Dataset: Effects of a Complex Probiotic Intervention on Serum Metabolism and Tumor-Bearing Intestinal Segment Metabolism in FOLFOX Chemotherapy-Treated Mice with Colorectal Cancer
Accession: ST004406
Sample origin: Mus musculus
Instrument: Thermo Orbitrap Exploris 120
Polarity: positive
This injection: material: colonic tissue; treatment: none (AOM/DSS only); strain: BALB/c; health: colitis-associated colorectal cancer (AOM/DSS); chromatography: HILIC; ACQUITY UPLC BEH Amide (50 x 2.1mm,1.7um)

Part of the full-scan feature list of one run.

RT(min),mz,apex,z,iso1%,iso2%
1.84,125.107,1.5e5,-,-,-
1.86,933.628,1.6e6,-,-,-
1.86,899.587,1.3e6,-,-,-
1.86,564.402,1.0e6,1,31,-
1.86,492.308,1.0e6,1,27,-
1.86,953.589,1.0e6,-,-,-
1.86,599.503,5.2e5,1,44,-
1.86,907.604,4.9e5,-,-,-
1.86,859.530,4.8e5,-,-,-
1.86,130.159,4.8e5,-,-,-
1.86,498.414,4.2e5,-,-,-
1.86,881.514,4.0e5,-,-,-
1.86,897.486,3.0e5,-,-,-
1.86,111.091,2.9e5,-,-,-
1.86,490.269,2.4e5,-,-,-
1.86,132.076,2.2e5,-,-,-
1.86,285.098,2.0e5,-,-,-
1.86,147.076,1.3e5,-,-,-
1.87,570.354,1.9e6,-,-,-
1.87,566.453,1.7e6,-,-,-
1.87,127.098,1.6e6,-,-,-
1.87,590.454,1.3e6,-,-,-
1.87,588.343,1.2e6,-,-,-
1.87,498.235,7.7e5,-,-,-
1.87,482.262,5.9e5,-,-,-
1.87,104.992,5.7e5,-,-,-
1.87,532.278,5.1e5,-,-,-
1.87,100.039,3.6e5,-,-,-
1.87,539.240,2.6e5,-,-,-
1.87,514.210,2.4e5,-,-,-
1.87,184.133,2.0e5,-,-,-
1.87,315.108,2.0e5,-,-,-
1.87,164.082,1.8e5,-,-,-
1.88,840.573,9.3e5,1,52,-
1.88,717.553,7.7e5,-,-,-
1.88,834.525,6.5e5,1,60,-
1.88,500.275,3.5e5,-,-,-
1.88,885.544,3.4e5,-,-,-
1.88,316.248,3.4e5,-,-,-
1.88,199.107,2.1e5,-,-,-
